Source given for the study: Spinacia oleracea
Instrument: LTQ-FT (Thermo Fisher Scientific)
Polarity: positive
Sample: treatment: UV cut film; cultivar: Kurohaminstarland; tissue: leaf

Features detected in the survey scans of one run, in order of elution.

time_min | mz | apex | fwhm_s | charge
55.11 | 810.448 | 9.2e3 | 20 | 2
55.11 | 359.736 | 9.1e3 | 16 | -
55.11 | 215.843 | 8.8e3 | 8 | -
55.11 | 1116.061 | 8.7e3 | 8 | -
55.11 | 1223.683 | 8.5e3 | 10 | -
55.11 | 394.900 | 8.5e3 | 14 | -
55.11 | 680.351 | 7.6e3 | 12 | -
55.14 | 270.313 | 2.3e4 | 12 | -
55.14 | 626.346 | 2.3e4 | 10 | -
55.14 | 460.715 | 8.6e3 | 22 | -
55.14 | 609.300 | 8.0e3 | 23 | -
55.14 | 552.878 | 7.7e3 | 24 | -
55.14 | 579.272 | 7.7e3 | 14 | -
55.17 | 265.954 | 2.0e4 | 9 | -
55.17 | 267.951 | 1.9e4 | 12 | -
55.23 | 691.050 | 1.1e4 | 13 | -
55.23 | 691.036 | 1.0e4 | 18 | -
55.29 | 614.253 | 7.5e3 | 13 | -
55.36 | 304.640 | 2.2e4 | 8 | -
55.36 | 270.145 | 1.6e4 | 21 | -
55.36 | 270.312 | 1.4e4 | 10 | -
55.36 | 267.951 | 9.3e3 | 20 | -
55.36 | 265.954 | 9.1e3 | 14 | -
55.36 | 405.467 | 7.6e3 | 17 | -
55.52 | 270.313 | 1.3e4 | 10 | -
55.52 | 614.292 | 9.6e3 | 10 | -
55.52 | 691.077 | 9.4e3 | 8 | -
55.52 | 405.216 | 9.3e3 | 6 | 2
55.52 | 552.866 | 8.6e3 | 8 | -
55.65 | 614.282 | 7.7e3 | 16 | -
55.79 | 270.145 | 1.3e4 | 10 | -
55.79 | 818.919 | 1.1e4 | 12 | 1
55.79 | 270.313 | 1.0e4 | 10 | -
55.79 | 808.411 | 8.7e3 | 8 | -
55.79 | 614.269 | 8.3e3 | 10 | -
55.79 | 405.216 | 8.2e3 | 8 | -
55.79 | 691.051 | 7.9e3 | 8 | -
56.04 | 821.910 | 1.3e4 | 69 | -
56.81 | 309.998 | 2.1e4 | 9 | -
56.81 | 818.417 | 2.1e4 | 9 | -
56.81 | 270.145 | 1.6e4 | 9 | 3
56.81 | 270.312 | 1.3e4 | 9 | -
56.81 | 405.216 | 9.1e3 | 9 | 2
56.81 | 829.391 | 9.0e3 | 9 | 2
56.81 | 691.059 | 8.8e3 | 13 | -
56.81 | 405.708 | 7.8e3 | 6 | -
